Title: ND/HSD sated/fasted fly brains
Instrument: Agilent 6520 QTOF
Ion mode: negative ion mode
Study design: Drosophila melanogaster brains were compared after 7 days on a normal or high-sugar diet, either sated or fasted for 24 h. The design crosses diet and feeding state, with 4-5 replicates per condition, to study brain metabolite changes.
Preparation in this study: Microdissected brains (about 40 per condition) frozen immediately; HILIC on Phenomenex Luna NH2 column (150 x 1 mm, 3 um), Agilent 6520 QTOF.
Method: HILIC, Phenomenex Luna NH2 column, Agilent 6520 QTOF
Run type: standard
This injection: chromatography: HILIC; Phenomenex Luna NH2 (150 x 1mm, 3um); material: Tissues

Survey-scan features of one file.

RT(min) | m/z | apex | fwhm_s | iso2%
13.95 | 193.052 | 7.5e2 | 17 | -
13.95 | 330.900 | 7.4e2 | 16 | -
13.95 | 150.942 | 7.2e2 | 22 | -
13.95 | 339.034 | 6.8e2 | 26 | -
13.97 | 214.915 | 9.4e2 | 18 | -
13.97 | 193.054 | 8.6e2 | 47 | -
13.97 | 212.914 | 6.8e2 | 15 | -
13.97 | 129.091 | 5.5e2 | 12 | -
13.97 | 134.935 | 5.3e2 | 11 | -
13.99 | 285.047 | 6.1e2 | 13 | -
13.99 | 807.991 | 5.7e2 | 25 | -
13.99 | 881.021 | 4.7e2 | 34 | -
14.00 | 1034.991 | 1.0e3 | 160 | -
14.00 | 194.937 | 9.9e2 | 5 | -
14.00 | 983.995 | 9.6e2 | 49 | -
14.00 | 1042.034 | 5.8e2 | 12 | -
14.02 | 285.097 | 8.1e2 | 5 | -
14.02 | 268.901 | 4.8e2 | 30 | -
14.07 | 199.172 | 4.9e2 | 30 | -
14.09 | 150.945 | 6.8e2 | 8 | -
14.10 | 254.958 | 7.1e2 | 27 | -
14.12 | 212.910 | 1.0e3 | 17 | -
14.12 | 270.929 | 8.9e2 | 7 | -
14.14 | 327.012 | 5.6e2 | 6 | -
14.15 | 284.266 | 4.8e2 | 9 | -
14.19 | 188.902 | 7.0e2 | 43 | -
14.19 | 227.202 | 6.4e2 | 11 | -
14.22 | 177.040 | 5.8e2 | 11 | -
14.24 | 214.915 | 1.0e3 | 6 | -
14.24 | 212.914 | 6.5e2 | 10 | -
14.24 | 256.235 | 4.6e2 | 15 | -
14.25 | 258.920 | 1.1e3 | 62 | -
14.25 | 112.984 | 5.0e2 | 12 | -
14.27 | 253.021 | 7.8e2 | 34 | -
14.27 | 137.937 | 6.0e2 | 12 | -
14.30 | 249.029 | 9.7e2 | 12 | -
14.30 | 272.880 | 6.5e2 | 40 | -
14.30 | 997.014 | 5.4e2 | 98 | -
14.32 | 134.934 | 5.2e2 | 22 | -
14.34 | 230.857 | 4.8e2 | 9 | -
14.37 | 192.956 | 9.9e2 | 43 | -
14.37 | 199.169 | 6.6e2 | 23 | -
14.37 | 386.819 | 4.8e2 | 39 | -
14.37 | 388.813 | 4.6e2 | 14 | -
14.39 | 274.882 | 6.8e2 | 8 | -
14.40 | 165.021 | 5.7e2 | 23 | -
14.40 | 177.041 | 5.5e2 | 8 | -
14.40 | 807.995 | 5.3e2 | 20 | -
14.44 | 212.910 | 8.3e2 | 12 | -
14.44 | 1015.990 | 6.3e2 | 7 | -
14.44 | 256.239 | 5.3e2 | 9 | -
14.45 | 285.046 | 5.9e2 | 21 | -
14.47 | 248.873 | 9.0e2 | 18 | -
14.50 | 214.916 | 1.0e3 | 28 | -
14.54 | 208.070 | 8.3e2 | 39 | -
14.57 | 339.033 | 7.3e2 | 18 | -
14.60 | 258.921 | 1.0e3 | 16 | -
14.60 | 330.900 | 6.2e2 | 30 | -
14.62 | 807.988 | 5.0e2 | 31 | -
14.62 | 256.234 | 4.7e2 | 15 | -
14.62 | 233.044 | 4.7e2 | 9 | -
14.64 | 196.905 | 1.0e3 | 70 | -
14.65 | 312.895 | 5.5e2 | 6 | -
14.65 | 186.972 | 4.9e2 | 7 | -
14.67 | 230.916 | 4.7e2 | 7 | -
14.69 | 137.935 | 5.9e2 | 30 | -
14.69 | 442.860 | 4.7e2 | 10 | -
14.70 | 706.992 | 4.9e2 | 38 | -
14.72 | 293.890 | 9.8e2 | 57 | -
14.72 | 268.897 | 5.5e2 | 10 | -
14.74 | 196.994 | 5.7e2 | 56 | -
14.75 | 354.853 | 5.2e2 | 10 | -
14.77 | 312.903 | 5.2e2 | 7 | -
14.79 | 156.989 | 1.2e3 | 28 | -
14.79 | 330.901 | 7.2e2 | 8 | -
14.79 | 177.038 | 5.7e2 | 15 | -
14.79 | 327.011 | 5.0e2 | 11 | -
14.80 | 138.937 | 9.1e2 | 15 | -
14.80 | 193.056 | 5.9e2 | 7 | -
14.80 | 227.197 | 5.7e2 | 7 | -
14.82 | 248.871 | 7.9e2 | 18 | -
14.82 | 194.901 | 6.4e2 | 10 | -
14.82 | 192.071 | 4.7e2 | 6 | -
14.84 | 194.938 | 1.1e3 | 15 | -
14.84 | 272.875 | 5.7e2 | 21 | -
14.87 | 176.979 | 7.2e2 | 5 | -
14.87 | 227.202 | 7.0e2 | 12 | -
14.87 | 327.015 | 5.8e2 | 9 | -
14.89 | 192.954 | 1.2e3 | 36 | -
14.89 | 150.945 | 8.6e2 | 12 | -
14.89 | 173.077 | 6.8e2 | 70 | -
14.89 | 285.046 | 6.2e2 | 18 | -
14.89 | 605.994 | 4.7e2 | 9 | -
14.89 | 176.925 | 4.5e2 | 6 | -
14.90 | 274.879 | 7.3e2 | 9 | -
14.90 | 490.804 | 5.0e2 | 13 | -
14.90 | 268.894 | 5.0e2 | 10 | -
14.94 | 285.100 | 1.0e3 | 24 | -
14.94 | 230.910 | 5.8e2 | 26 | -
14.94 | 199.170 | 5.6e2 | 19 | -
